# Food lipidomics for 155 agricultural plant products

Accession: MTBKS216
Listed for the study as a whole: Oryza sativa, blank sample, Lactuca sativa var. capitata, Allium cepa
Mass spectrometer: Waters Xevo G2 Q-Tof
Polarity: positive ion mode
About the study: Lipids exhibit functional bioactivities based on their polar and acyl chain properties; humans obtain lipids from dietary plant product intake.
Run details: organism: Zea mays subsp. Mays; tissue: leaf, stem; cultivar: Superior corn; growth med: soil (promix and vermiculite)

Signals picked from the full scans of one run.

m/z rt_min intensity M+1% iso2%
381.079 0.23 9.0e3 - -
494.281 0.25 6.7e3 - -
138.056 0.25 4.9e3 - -
127.124 0.25 4.8e3 - -
633.126 0.25 3.2e3 - -
127.042 0.25 2.6e3 - -
577.153 0.28 5.2e4 35 20
595.163 0.28 1.4e4 33 -
615.108 0.28 1.0e4 - -
431.097 0.28 7.8e3 - -
155.156 0.28 6.6e3 - -
335.111 0.28 6.4e3 - -
901.210 0.28 6.2e3 - -
196.062 0.28 5.4e3 - -
130.160 0.28 3.2e3 - -
194.046 0.32 2.1e4 - -
166.052 0.32 2.1e4 - -
212.057 0.32 1.8e4 11 -
165.104 0.32 1.2e4 - -
527.153 0.32 1.0e4 29 -
561.159 0.32 8.4e3 - -
207.138 0.32 6.3e3 - -
331.081 0.35 2.2e4 - -
211.134 0.35 1.2e4 16 -
623.195 0.35 1.0e4 34 -
880.283 0.35 7.0e3 - -
569.165 0.35 4.2e3 36 -
227.130 0.35 3.5e3 - -
148.063 0.35 2.6e3 - -
171.150 0.38 4.2e3 - -
673.186 0.38 2.5e3 - -
193.088 0.38 2.5e3 - -
226.182 0.41 1.4e4 - -
244.192 0.41 9.2e3 - -
214.181 0.41 4.3e3 - -
280.156 0.41 3.0e3 - -
701.182 0.41 2.9e3 - -
309.207 0.41 2.6e3 27 -
569.290 0.41 2.3e3 - -
314.196 0.42 4.3e3 19 -
193.161 0.43 3.2e3 - -
291.196 0.43 2.7e3 21 -
228.197 0.45 5.9e4 14 -
195.139 0.45 1.5e4 12 -
213.151 0.45 6.0e3 8 -
250.182 0.45 2.4e3 - -
211.171 0.48 3.7e3 - -
235.132 0.48 2.8e3 - -
207.139 0.51 2.3e4 11 -
199.182 0.51 4.0e3 - -
215.164 0.53 3.7e3 20 9
169.123 0.53 2.4e3 - -
144.984 0.55 2.3e3 - -
269.202 0.62 1.5e5 20 3
268.193 0.63 4.0e4 - -
267.186 0.65 5.1e4 - -
225.197 0.65 9.1e3 - -
275.201 0.77 8.2e3 21 -
328.248 0.77 6.3e3 20 -
218.155 0.77 4.0e3 - -
333.203 0.79 1.0e4 21 5
227.066 0.79 8.1e3 20 -
269.199 0.81 3.6e3 - -
202.126 0.83 2.4e3 - -
349.179 0.85 2.3e3 - -
324.236 0.88 4.7e3 20 12
293.212 0.91 5.2e4 20 -
291.195 0.91 3.1e3 - -
309.207 0.91 2.6e3 - -
315.194 0.92 4.5e3 - -
227.166 0.97 3.9e3 24 -
452.322 0.99 6.9e3 23 4
275.202 1.21 2.0e4 22 -
293.212 1.23 3.1e4 20 -
277.216 1.23 2.9e4 21 -
275.200 1.23 2.1e4 20 -
315.193 1.23 5.3e3 25 -
317.209 1.25 3.9e3 - -
694.398 1.27 2.1e4 36 -
309.119 1.31 2.3e4 - -
518.323 1.31 1.8e4 28 3
699.354 1.31 1.2e4 35 11
326.145 1.31 4.8e3 - -
161.065 1.31 4.4e3 14 -
105.002 1.31 2.5e3 - -
279.159 1.33 7.9e3 - -
149.025 1.33 6.7e3 9 -
293.210 1.44 9.5e3 22 -
275.200 1.44 3.9e3 - -
277.214 1.46 4.1e3 14 -
295.225 1.48 3.3e3 - -
318.299 1.49 2.5e4 23 -
311.258 1.49 3.6e3 - -
188.958 1.49 2.3e3 - -
832.611 1.51 1.1e4 - -
483.272 1.51 3.6e3 25 -
532.348 1.54 1.5e5 33 7
353.268 1.54 6.4e4 25 -
497.310 1.54 2.4e4 - -
1051.615 1.54 2.0e4 68 27
515.320 1.54 1.5e4 - -
1046.661 1.54 1.3e4 - -
409.271 1.54 7.6e3 - -
546.363 1.54 3.8e3 - -
520.339 1.57 5.1e4 28 -
553.278 1.57 6.0e3 - -
261.224 1.57 4.2e3 - -
537.302 1.61 1.7e4 33 -
331.185 1.63 2.6e3 - -
485.288 1.63 2.5e3 - -
311.177 1.67 1.0e4 - -
346.213 1.67 8.8e3 - -
478.293 1.67 4.1e3 - -
351.169 1.67 3.2e3 - -
403.232 1.69 5.6e3 - -
302.305 1.71 1.4e4 21 -
409.271 1.75 3.7e3 - -
274.158 1.81 1.0e4 22 -
539.320 1.83 3.0e3 35 -
504.322 1.86 4.6e4 29 6
228.233 1.86 1.2e4 14 -
487.295 1.86 7.7e3 - -
534.364 1.86 4.3e3 41 10
518.339 1.86 3.3e3 - -
1014.799 1.86 2.8e3 - -
545.352 1.86 2.3e3 - -
742.470 1.87 2.5e3 32 -
1015.049 1.87 2.3e3 - -
496.339 1.90 1.4e4 - -
275.199 1.90 3.1e3 - -
522.355 1.93 9.0e3 36 -
344.315 1.93 6.0e3 - -
745.410 1.93 3.6e3 45 -
740.455 1.94 5.1e3 46 27
454.288 1.96 2.4e3 - -
353.267 1.98 5.4e3 - -
393.277 2.01 6.0e3 23 -
375.262 2.03 9.7e3 18 -
274.160 2.03 6.5e3 22 -
346.331 2.03 3.1e3 - -
376.265 2.03 2.3e3 - -
370.295 2.04 3.2e3 - -
619.433 2.07 1.4e4 33 7
618.424 2.09 1.2e4 - -
888.527 2.12 3.9e3 55 -
336.325 2.13 2.5e3 - -
285.221 2.14 3.1e3 - -
604.333 2.17 2.6e3 31 -
566.380 2.18 5.2e5 30 6
588.363 2.18 8.7e3 38 -
824.550 2.20 6.3e3 - -
619.431 2.20 6.0e3 - -
829.515 2.20 5.1e3 - -
845.498 2.20 4.1e3 - -
772.508 2.20 2.8e3 - -
827.495 2.20 2.8e3 35 -
609.450 2.20 2.7e3 - -
179.073 2.20 2.3e3 - -
829.506 2.21 5.4e3 45 -
840.543 2.21 4.6e3 51 -
383.313 2.21 3.1e3 - -
352.319 2.21 2.4e3 - -
420.334 2.29 2.6e3 - -
814.521 2.31 2.6e3 32 -
377.265 2.34 8.7e3 - -
355.283 2.34 7.1e3 - -
263.236 2.34 4.3e3 - -
337.269 2.34 3.2e3 - -
393.238 2.34 2.4e3 - -
372.310 2.35 6.2e3 35 -
726.476 2.39 3.4e4 42 -
731.430 2.41 1.7e4 - -
529.390 2.41 2.6e3 - -
256.263 2.43 5.2e4 18 -
743.433 2.46 6.2e3 - -
385.129 2.46 5.1e3 - -
739.482 2.46 4.1e3 - -
147.933 2.46 3.4e3 - -
149.931 2.46 3.1e3 - -
620.446 2.46 2.9e3 43 -
188.959 2.46 2.6e3 - -
1087.910 2.48 3.2e3 - -
790.523 2.50 2.6e3 51 -
638.441 2.52 2.4e3 - -
1172.340 2.54 6.3e3 179 -
282.280 2.56 8.2e3 - -
354.334 2.56 3.8e3 - -
331.284 2.56 2.8e3 - -
623.404 2.58 2.4e3 - -
601.422 2.61 1.7e5 39 10
600.415 2.61 9.3e4 - -
583.413 2.61 3.8e4 42 11
565.402 2.61 1.1e4 46 16
181.124 2.61 3.6e3 13 -
828.532 2.63 7.5e3 65 20
1082.553 2.63 3.4e3 - -
599.402 2.63 2.9e3 - -
308.296 2.65 2.4e3 - -
824.550 2.68 5.4e3 52 -
567.413 2.68 2.6e3 34 -
